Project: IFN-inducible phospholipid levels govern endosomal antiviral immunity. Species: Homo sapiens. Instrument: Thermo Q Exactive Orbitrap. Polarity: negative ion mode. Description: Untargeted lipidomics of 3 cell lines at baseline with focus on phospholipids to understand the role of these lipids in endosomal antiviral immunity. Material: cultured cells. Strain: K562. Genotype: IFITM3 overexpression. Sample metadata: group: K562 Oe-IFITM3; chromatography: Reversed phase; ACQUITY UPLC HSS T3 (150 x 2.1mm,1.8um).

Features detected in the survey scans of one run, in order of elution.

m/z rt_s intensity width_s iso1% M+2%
837.002 70 4.6e5 8 - -
456.974 70 3.5e5 8 - -
544.943 70 3.4e5 8 - -
919.006 70 3.2e5 5 - -
1001.008 70 2.8e5 5 - -
656.999 70 2.5e5 8 - -
650.970 70 2.4e5 5 - -
814.978 70 2.3e5 5 - -
739.002 70 2.3e5 8 - -
468.947 70 2.2e5 9 - -
932.939 70 2.1e5 7 - -
724.987 70 2.1e5 8 - -
688.968 70 1.9e5 5 - -
568.966 70 1.9e5 4 - -
626.944 70 1.9e5 8 - -
481.984 70 1.8e5 4 - -
374.970 70 1.7e5 8 - -
276.993 71 1.5e6 12 - -
508.987 71 7.7e5 9 - -
590.990 71 7.1e5 8 - -
514.953 71 7.0e5 12 - -
754.999 71 4.8e5 8 31 -
596.956 71 4.5e5 9 - -
618.939 71 4.2e5 9 - -
156.990 71 3.8e5 11 - -
380.936 71 3.2e5 11 - -
462.940 71 3.0e5 8 - -
530.927 71 2.2e5 4 - -
686.926 71 2.1e5 11 - -
768.930 71 2.0e5 9 - -
509.023 71 2.0e5 9 - -
574.995 71 1.9e5 5 - -
642.983 71 1.8e5 5 - -
798.921 71 1.8e5 7 - -
606.965 71 1.8e5 4 - -
678.956 71 1.6e5 4 - -
283.962 71 1.5e5 5 - -
492.993 71 1.4e5 5 - -
524.961 71 1.2e5 4 - -
158.975 71 9.1e4 5 - -
178.972 73 1.7e6 16 - -
268.943 73 1.2e6 14 3 -
350.947 73 1.0e6 12 6 -
432.950 73 9.2e5 12 - -
426.984 73 6.0e5 11 - -
344.980 73 5.0e5 8 - -
200.955 73 4.6e5 13 - -
194.989 73 3.7e5 11 - -
298.933 73 3.4e5 12 - -
345.017 73 3.2e5 5 - -
427.020 73 3.0e5 8 - -
418.934 73 2.8e5 6 - -
500.938 73 2.6e5 7 - -
262.977 73 2.5e5 5 - -
604.923 73 2.2e5 8 - -
582.941 73 2.1e5 4 - -
413.005 73 1.8e5 6 - -
366.920 73 1.8e5 6 - -
448.924 73 1.8e5 5 - -
495.008 73 1.6e5 4 - -
494.972 73 1.6e5 4 - -
560.979 73 1.5e5 4 - -
424.900 73 1.4e5 4 - -
410.989 73 1.3e5 5 - -
522.919 73 1.2e5 4 - -
454.932 73 1.2e5 4 - -
478.976 73 1.2e5 4 - -
480.991 73 1.1e5 4 - -
263.013 73 1.1e5 6 - -
506.903 73 1.0e5 4 - -
412.968 73 1.0e5 4 - -
574.891 73 9.5e4 4 - -
326.902 73 8.6e4 6 - -
628.968 73 8.2e4 4 - -
164.957 74 4.3e5 8 - -
336.931 74 2.9e5 7 - -
254.927 74 2.5e5 10 - -
260.893 74 1.8e5 7 - -
331.001 74 1.7e5 6 - -
246.961 74 1.7e5 7 - -
284.917 74 1.6e5 7 - -
342.897 74 1.6e5 6 - -
186.939 74 1.4e5 7 - -
328.881 74 1.2e5 6 - -
154.928 74 1.1e5 7 - -
181.009 74 8.6e4 6 - -
398.989 74 7.5e4 4 - -
248.998 74 6.9e4 6 - -
404.918 74 6.8e4 4 - -
316.987 74 6.1e4 4 - -
352.905 74 5.5e4 6 - -
382.958 74 5.2e4 6 - -
288.888 74 5.2e4 6 - -
478.872 74 4.3e4 4 - -
302.904 74 4.1e4 6 - -
216.929 75 1.5e5 7 - -
198.918 75 8.1e4 6 - -
194.947 75 5.9e4 8 - -
299.007 75 4.4e4 8 - -
176.936 77 5.1e4 7 - -
